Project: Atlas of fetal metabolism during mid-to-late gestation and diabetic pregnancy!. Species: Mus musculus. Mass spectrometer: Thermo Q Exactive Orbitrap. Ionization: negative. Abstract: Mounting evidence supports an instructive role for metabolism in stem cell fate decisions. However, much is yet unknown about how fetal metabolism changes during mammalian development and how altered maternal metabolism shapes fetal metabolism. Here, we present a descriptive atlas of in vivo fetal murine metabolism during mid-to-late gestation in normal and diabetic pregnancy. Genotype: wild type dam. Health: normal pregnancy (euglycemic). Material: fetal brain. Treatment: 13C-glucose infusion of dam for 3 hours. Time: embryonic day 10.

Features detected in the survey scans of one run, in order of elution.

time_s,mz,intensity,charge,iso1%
683,159.113,4.6e4,-,-
683,411.089,3.8e4,-,-
683,214.939,2.0e4,-,-
683,139.006,1.9e4,-,-
683,386.033,1.2e4,-,-
683,238.888,1.2e4,-,-
683,312.902,1.1e4,-,-
683,258.903,1.0e4,-,-
683,210.917,9.2e3,-,-
686,240.870,1.7e5,-,-
686,238.869,1.1e5,-,-
686,237.870,1.0e5,-,-
686,183.028,6.9e4,-,-
686,242.872,6.5e4,-,-
686,236.869,5.8e4,-,-
686,239.871,5.6e4,-,-
686,197.008,2.6e4,-,-
686,318.847,2.6e4,-,-
686,159.893,2.4e4,-,-
686,316.847,2.1e4,-,-
686,156.894,2.0e4,-,-
686,315.848,2.0e4,-,-
686,312.848,1.6e4,-,-
686,314.847,1.4e4,-,-
686,161.893,1.3e4,-,-
686,172.916,1.1e4,-,-
686,165.942,9.6e3,-,-
690,173.008,2.4e5,-,-
690,585.046,1.0e5,1,30
690,234.871,9.8e4,-,-
690,582.036,6.7e4,1,58
690,584.042,4.7e4,-,-
690,601.009,3.4e4,-,-
690,162.892,3.2e4,-,-
690,160.891,2.1e4,-,-
690,289.009,1.7e4,-,-
690,127.014,1.7e4,-,-
690,622.990,1.5e4,-,-
690,317.848,1.5e4,-,-
690,158.892,1.4e4,-,-
690,164.894,1.3e4,-,-
693,271.472,3.1e4,2,48
693,163.998,2.4e4,-,-
693,497.064,2.0e4,-,-
693,85.003,9.8e3,-,-
693,234.932,9.5e3,-,-
697,521.982,1.6e5,1,27
697,543.950,8.4e4,1,41
697,156.004,4.6e4,-,-
697,524.992,2.7e4,-,-
697,525.995,1.7e4,-,-
697,141.965,1.1e4,-,-
697,166.013,1.0e4,-,-
697,559.928,9.5e3,-,-
700,222.914,5.0e4,-,-
700,526.999,2.4e4,-,-
700,272.018,1.5e4,-,-
700,312.010,1.3e4,-,-
700,548.967,1.1e4,-,-
700,330.913,1.1e4,-,-
700,152.970,1.0e4,-,-
704,224.915,6.0e4,-,-
704,183.031,5.7e4,-,-
704,180.957,4.8e4,-,-
704,485.197,3.5e4,-,-
704,174.917,2.4e4,-,-
704,246.929,2.3e4,-,-
704,258.891,2.3e4,-,-
704,264.908,1.9e4,-,-
704,268.071,1.9e4,-,-
704,196.894,1.6e4,-,-
704,132.983,1.5e4,-,-
704,244.905,1.3e4,-,-
704,565.931,1.2e4,-,-
707,228.931,3.7e4,-,-
707,345.127,1.7e4,-,-
707,242.913,1.3e4,-,-
707,182.999,1.3e4,-,-
707,156.938,1.2e4,-,-
707,352.895,9.5e3,-,-
711,323.145,8.9e4,1,15
711,235.953,8.0e4,-,-
711,313.930,2.0e4,-,-
711,310.901,1.5e4,-,-
711,142.962,1.2e4,-,-
714,290.893,2.3e4,-,-
714,208.934,2.1e4,-,-
714,233.923,1.4e4,-,-
714,386.985,1.1e4,-,-
714,94.976,1.1e4,-,-
714,160.024,1.0e4,-,-
714,137.034,1.0e4,-,-
718,140.982,9.2e4,-,-
718,173.956,7.8e4,-,-
718,174.953,5.3e4,-,-
718,357.026,2.0e4,-,-
718,345.029,1.2e4,-,-
718,139.974,1.0e4,-,-
718,235.121,9.9e3,-,-
721,232.924,8.0e4,-,-
721,287.038,7.0e4,-,-
721,196.902,4.9e4,-,-
721,114.933,4.3e4,-,-
721,265.045,4.0e4,-,-
721,385.015,3.5e4,-,-
721,145.116,3.4e4,-,-
721,145.076,2.7e4,-,-
721,184.988,2.7e4,-,-
721,343.062,2.5e4,-,-
721,327.031,2.3e4,-,-
721,305.037,2.2e4,-,-
721,381.202,2.0e4,-,-
721,321.014,1.8e4,-,-
721,170.081,1.4e4,-,-
721,449.107,1.3e4,-,-
721,226.108,1.2e4,-,-
721,199.097,1.2e4,-,-
721,194.934,9.9e3,-,-
721,242.103,9.9e3,-,-
721,116.894,9.9e3,-,-
724,185.089,2.4e5,1,7
724,313.185,2.1e5,1,13
724,195.905,1.8e5,1,9
724,203.088,1.4e5,1,11
724,219.065,1.2e5,-,-
724,154.946,1.1e5,-,-
724,117.927,1.1e5,1,8
724,241.085,6.8e4,-,-
724,331.183,6.6e4,1,26
724,251.062,6.3e4,-,-
724,154.061,6.3e4,-,-
724,285.037,6.2e4,-,-
724,291.054,5.2e4,-,-
724,243.081,5.1e4,-,-
724,115.919,4.9e4,-,-
724,269.072,4.6e4,-,-
724,433.143,4.5e4,-,-
724,243.074,4.3e4,-,-
724,397.040,3.9e4,-,-
724,347.161,3.8e4,-,-
724,321.059,3.5e4,-,-
724,281.021,3.4e4,-,-
724,245.023,3.4e4,-,-
724,309.052,3.4e4,1,24
724,118.050,3.3e4,-,-
724,411.149,3.1e4,-,-
724,356.185,3.0e4,-,-
724,371.175,3.0e4,-,-
724,334.141,2.8e4,-,-
724,281.030,2.8e4,-,-
724,353.177,2.8e4,-,-
724,146.094,2.8e4,-,-
724,413.131,2.7e4,-,-
724,212.088,2.5e4,-,-
724,419.149,2.5e4,-,-
724,427.127,2.3e4,-,-
724,351.182,2.3e4,-,-
724,278.920,2.3e4,-,-
724,343.033,2.3e4,-,-
724,351.009,2.1e4,-,-
724,433.130,2.1e4,-,-
724,291.203,2.1e4,-,-
724,345.059,2.0e4,-,-
724,476.144,1.9e4,-,-
724,455.126,1.7e4,-,-
724,303.012,1.6e4,-,-
724,453.124,1.6e4,-,-
724,397.167,1.4e4,-,-
724,363.021,1.4e4,-,-
724,301.064,1.4e4,-,-
724,447.007,1.3e4,-,-
724,379.042,1.3e4,-,-
724,437.147,1.3e4,-,-
724,307.028,1.2e4,-,-
724,155.946,1.2e4,-,-
724,252.081,1.1e4,-,-
724,164.034,1.1e4,-,-
724,338.886,1.1e4,-,-
724,374.133,1.1e4,-,-
724,165.063,9.7e3,-,-
724,289.058,9.6e3,-,-
724,99.924,9.5e3,-,-
724,233.102,9.3e3,-,-
728,229.080,1.0e5,-,-
728,182.990,8.5e4,-,-
728,192.910,5.5e4,-,-
728,223.087,4.0e4,-,-
728,118.925,2.7e4,-,-
728,269.060,2.5e4,-,-
728,210.003,2.4e4,-,-
728,267.036,2.3e4,-,-
728,182.980,2.0e4,-,-
728,156.065,1.8e4,-,-
728,245.054,1.5e4,-,-
728,188.092,1.5e4,-,-
728,427.007,1.4e4,-,-
728,174.961,1.3e4,-,-
728,138.909,1.1e4,-,-
728,185.117,1.0e4,-,-
728,201.032,1.0e4,-,-
728,185.077,9.7e3,-,-
731,131.992,1.7e4,-,-
731,157.060,1.3e4,-,-
731,260.909,1.1e4,-,-
731,116.913,1.0e4,-,-
731,122.023,1.0e4,-,-
734,210.991,1.6e4,-,-
734,316.889,1.6e4,-,-
734,457.019,1.5e4,-,-
738,209.008,1.8e5,1,9
738,112.003,1.3e5,-,-
738,183.988,1.0e5,-,-
738,182.987,6.4e4,-,-
738,462.003,5.4e4,-,-
738,198.988,3.0e4,-,-
738,380.000,2.6e4,-,-
738,173.008,2.4e4,-,-
738,488.136,2.3e4,-,-
738,526.095,1.9e4,-,-
738,504.114,1.7e4,-,-
738,477.965,1.5e4,-,-
738,86.023,1.2e4,-,-
738,127.947,1.1e4,-,-
738,337.897,9.3e3,-,-
741,240.051,2.2e5,1,13
741,364.025,1.8e5,1,13
741,418.039,1.4e5,1,11
741,440.020,1.2e5,1,13
741,663.113,1.1e5,1,34
741,324.075,1.1e5,1,35
741,424.035,1.0e5,-,-
741,641.130,9.0e4,-,-
741,216.050,8.4e4,-,-
741,419.987,8.0e4,-,-
741,358.008,6.6e4,-,-
741,502.012,6.5e4,-,-
741,110.023,6.3e4,-,-
741,358.018,5.7e4,-,-
741,364.013,5.4e4,1,31
741,111.007,4.9e4,-,-
741,440.007,4.7e4,-,-
741,386.007,4.4e4,-,-
741,128.526,4.2e4,-,-
741,685.096,4.0e4,-,-
741,461.989,3.7e4,-,-
741,273.883,3.6e4,-,-
741,531.148,3.6e4,-,-
741,483.984,3.0e4,-,-
741,80.016,2.8e4,-,-
741,284.040,2.7e4,-,-
741,137.531,2.7e4,-,-
741,423.038,2.7e4,-,-
741,553.132,2.7e4,-,-
741,172.060,2.4e4,-,-
741,138.986,2.3e4,-,-
741,446.017,2.1e4,-,-
741,306.064,1.8e4,-,-
741,346.057,1.6e4,-,-
741,143.914,1.5e4,-,-
741,575.112,1.4e4,-,-
741,557.977,1.3e4,-,-
744,146.044,5.4e4,-,-
744,379.989,2.7e4,-,-
744,160.530,2.6e4,-,-
744,225.999,2.5e4,-,-
744,234.004,2.1e4,-,-
744,182.981,2.1e4,-,-
744,362.030,1.8e4,-,-
744,385.994,1.7e4,-,-
744,196.060,1.5e4,-,-
744,455.984,1.2e4,-,-
744,100.039,1.1e4,-,-
744,171.076,1.0e4,-,-
747,272.883,1.8e5,-,-
747,350.860,2.3e4,-,-
747,538.138,1.9e4,-,-
747,233.030,1.6e4,-,-
747,252.014,1.5e4,-,-
747,128.070,1.1e4,-,-
747,335.901,1.1e4,-,-
750,494.173,4.3e4,-,-
750,336.898,3.9e4,-,-
750,516.156,3.7e4,-,-
750,274.880,1.5e4,-,-
750,144.065,1.1e4,-,-
750,592.149,1.1e4,-,-
754,182.987,6.1e4,-,-
754,341.191,1.6e4,-,-
754,451.042,1.3e4,-,-
757,131.081,1.5e5,1,6
757,293.063,7.5e4,-,-
757,271.081,7.3e4,-,-
757,369.197,6.3e4,-,-
757,347.215,4.7e4,-,-
757,384.191,4.0e4,-,-
757,178.059,3.6e4,-,-
757,211.059,2.5e4,-,-
757,391.179,1.7e4,-,-
757,156.077,1.6e4,-,-
757,251.093,1.1e4,-,-
760,235.078,7.4e4,-,-
760,182.899,6.0e4,-,-
760,229.061,5.8e4,-,-
760,213.083,4.8e4,-,-
760,279.068,4.7e4,-,-
760,257.086,3.8e4,-,-
760,301.050,3.8e4,-,-
760,174.101,3.5e4,-,-
760,253.076,3.4e4,-,-
760,295.033,3.1e4,-,-
760,315.044,2.9e4,-,-
760,173.043,2.3e4,-,-
760,185.029,2.0e4,-,-
760,362.147,1.9e4,-,-
760,293.050,1.6e4,-,-
760,173.079,1.5e4,-,-
760,445.192,1.5e4,-,-
760,373.065,1.5e4,-,-
760,173.096,1.5e4,-,-
760,335.025,1.4e4,-,-
760,315.032,1.1e4,-,-
760,295.042,1.1e4,-,-
760,251.052,1.0e4,-,-
760,407.048,1.0e4,-,-
760,309.027,9.9e3,-,-
764,232.924,8.2e4,-,-
764,173.128,1.8e4,-,-
764,159.065,1.7e4,-,-
764,173.081,1.7e4,-,-
764,319.048,1.6e4,-,-
764,164.983,1.3e4,-,-
764,337.027,1.2e4,-,-
764,174.961,1.1e4,-,-
764,199.953,1.1e4,-,-
764,242.961,9.5e3,-,-
767,360.868,1.2e4,-,-
771,182.930,3.3e4,-,-
774,198.953,9.8e4,-,-
774,320.895,2.6e4,-,-
774,275.935,1.5e4,-,-
777,182.956,6.3e4,-,-
777,398.872,9.6e3,-,-
781,183.028,8.2e4,-,-
781,196.975,6.7e4,-,-
781,298.913,5.6e4,1,22
781,112.936,4.7e4,-,-
781,95.004,1.9e4,-,-
781,104.999,1.2e4,-,-
781,160.968,1.1e4,-,-
784,187.119,2.1e5,1,8
784,276.931,5.6e4,-,-
784,209.101,3.5e4,-,-
784,317.873,2.3e4,-,-
784,257.924,1.9e4,-,-
784,182.926,1.3e4,-,-
784,214.938,1.2e4,-,-
784,83.993,9.5e3,-,-
788,258.920,6.2e4,-,-
788,182.997,2.6e4,-,-
788,307.079,1.2e4,-,-
791,182.935,8.2e4,-,-
791,182.987,6.8e4,-,-
791,449.104,3.8e4,-,-
791,184.932,2.6e4,-,-
791,197.957,2.5e4,-,-
791,94.969,1.8e4,-,-
791,259.920,1.2e4,-,-
791,307.994,1.0e4,-,-
795,220.935,4.5e4,-,-
795,297.916,1.7e4,-,-
795,260.928,1.3e4,-,-
795,319.898,1.1e4,-,-
795,134.924,9.3e3,-,-
798,182.955,7.3e4,-,-
798,238.888,1.6e4,-,-
798,117.039,1.2e4,-,-
798,358.879,1.2e4,-,-
798,94.976,1.0e4,-,-
798,282.905,1.0e4,-,-
802,277.931,1.1e4,-,-
802,216.934,9.3e3,-,-
805,219.939,1.5e4,-,-
805,152.970,1.4e4,-,-
805,360.887,1.1e4,-,-
809,192.918,3.8e4,-,-
809,297.152,1.3e4,-,-
809,242.913,1.2e4,-,-
809,260.892,9.2e3,-,-
812,182.938,6.3e4,-,-
812,250.036,6.1e4,-,-
812,225.003,3.0e4,-,-
812,258.891,2.0e4,-,-
816,184.936,1.8e4,-,-
816,150.937,1.6e4,-,-
816,236.921,1.6e4,-,-
820,233.923,1.5e4,-,-
820,235.121,1.0e4,-,-
820,155.946,1.0e4,-,-
827,260.873,1.5e5,-,-
827,282.855,4.3e4,-,-
